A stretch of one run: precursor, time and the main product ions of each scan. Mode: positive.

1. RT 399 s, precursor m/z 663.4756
add_peak(135.9680, 373); add_peak(146.9879, 692); add_peak(200.9534, 450); add_peak(226.9587, 999); add_peak(245.0122, 428); add_peak(265.1010, 428); add_peak(327.9692, 373); add_peak(346.7855, 868); add_peak(380.8170, 417); add_peak(386.1359, 527); add_peak(410.2304, 834); add_peak(430.0261, 373); add_peak(440.0868, 516); add_peak(635.3943, 505)

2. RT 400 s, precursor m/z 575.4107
add_peak(90.9768, 50); add_peak(145.9271, 25); add_peak(162.9094, 31); add_peak(184.8876, 31); add_peak(206.9110, 26); add_peak(223.9880, 25); add_peak(226.9515, 27); add_peak(262.9200, 27); add_peak(324.9001, 28); add_peak(437.1725, 28); add_peak(452.1678, 39); add_peak(485.2405, 33); add_peak(573.3948, 64); add_peak(575.4127, 999)

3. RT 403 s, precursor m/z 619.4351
add_peak(125.9901, 126); add_peak(267.9406, 81); add_peak(287.9464, 81); add_peak(289.9374, 78); add_peak(331.9510, 186); add_peak(393.9731, 262); add_peak(413.9778, 137); add_peak(415.9730, 232); add_peak(455.9832, 139); add_peak(475.9940, 214); add_peak(477.9890, 391); add_peak(540.0073, 961); add_peak(558.0186, 337); add_peak(619.4405, 999)

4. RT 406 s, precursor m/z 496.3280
add_peak(89.0585, 135); add_peak(90.9762, 593); add_peak(158.9632, 999); add_peak(172.8636, 100); add_peak(226.8820, 127); add_peak(226.9542, 603); add_peak(240.9628, 97); add_peak(253.1635, 97); add_peak(259.9963, 102); add_peak(314.0207, 97); add_peak(371.8057, 130); add_peak(447.1599, 102); add_peak(494.3780, 125); add_peak(496.3269, 658)

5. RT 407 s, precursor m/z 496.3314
add_peak(83.0607, 257); add_peak(90.9771, 695); add_peak(158.9646, 660); add_peak(159.9757, 147); add_peak(182.8871, 110); add_peak(184.8933, 149); add_peak(216.9205, 104); add_peak(226.9509, 850); add_peak(344.7844, 123); add_peak(382.3520, 106); add_peak(415.8950, 170); add_peak(453.2452, 112); add_peak(494.3397, 104); add_peak(496.3289, 999)

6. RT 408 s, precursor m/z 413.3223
add_peak(80.9485, 69); add_peak(135.0763, 77); add_peak(158.9670, 66); add_peak(175.0371, 89); add_peak(179.0383, 59); add_peak(184.8906, 68); add_peak(214.0494, 74); add_peak(217.0774, 81); add_peak(226.8923, 86); add_peak(341.8859, 66); add_peak(345.2435, 137); add_peak(347.2445, 86); add_peak(368.2560, 87); add_peak(413.3235, 999)

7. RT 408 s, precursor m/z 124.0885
add_peak(83.0612, 406); add_peak(84.0407, 93); add_peak(84.9388, 101); add_peak(94.0635, 83); add_peak(95.0618, 140); add_peak(98.9641, 119); add_peak(102.9446, 96); add_peak(105.0718, 158); add_peak(116.9701, 54); add_peak(124.0891, 999)

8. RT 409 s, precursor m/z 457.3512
add_peak(184.8888, 143); add_peak(186.8886, 47); add_peak(212.2011, 99); add_peak(226.8786, 91); add_peak(240.2334, 135); add_peak(252.8790, 186); add_peak(254.9476, 70); add_peak(256.8606, 42); add_peak(280.8687, 63); add_peak(290.9882, 49); add_peak(332.9720, 48); add_peak(408.7356, 43); add_peak(455.2914, 42); add_peak(457.3466, 999)

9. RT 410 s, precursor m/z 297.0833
add_peak(90.9763, 372); add_peak(158.9624, 172); add_peak(184.8890, 295); add_peak(192.9812, 162); add_peak(204.8695, 114); add_peak(225.0427, 170); add_peak(226.9500, 133); add_peak(265.0191, 437); add_peak(266.9988, 318); add_peak(267.9925, 232); add_peak(281.0536, 422); add_peak(282.0456, 213); add_peak(283.0313, 999); add_peak(285.0361, 211)

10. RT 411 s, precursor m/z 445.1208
add_peak(90.9756, 97); add_peak(128.9535, 40); add_peak(158.9644, 36); add_peak(162.9081, 102); add_peak(171.9603, 49); add_peak(174.9532, 30); add_peak(262.8716, 112); add_peak(266.1668, 37); add_peak(278.8239, 35); add_peak(295.1306, 57); add_peak(332.9658, 33); add_peak(442.2800, 36); add_peak(443.3362, 999); add_peak(443.4342, 37)

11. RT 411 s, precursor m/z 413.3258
add_peak(90.9736, 85); add_peak(135.0802, 71); add_peak(174.9846, 94); add_peak(177.9203, 82); add_peak(184.8917, 123); add_peak(186.2176, 201); add_peak(222.9807, 94); add_peak(226.8031, 50); add_peak(244.1527, 64); add_peak(297.1696, 48); add_peak(301.2783, 85); add_peak(346.2204, 96); add_peak(413.3249, 999)

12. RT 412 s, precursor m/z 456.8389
add_peak(84.0675, 331); add_peak(90.9775, 319); add_peak(184.8892, 856); add_peak(212.2432, 244); add_peak(252.8730, 999); add_peak(254.9027, 319); add_peak(316.1928, 256); add_peak(319.0638, 300); add_peak(381.2107, 406); add_peak(401.2267, 300); add_peak(438.2074, 237); add_peak(454.2347, 256); add_peak(454.4425, 312); add_peak(455.3037, 244)

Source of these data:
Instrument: maXis
Method: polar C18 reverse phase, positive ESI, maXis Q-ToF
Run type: blank
Project: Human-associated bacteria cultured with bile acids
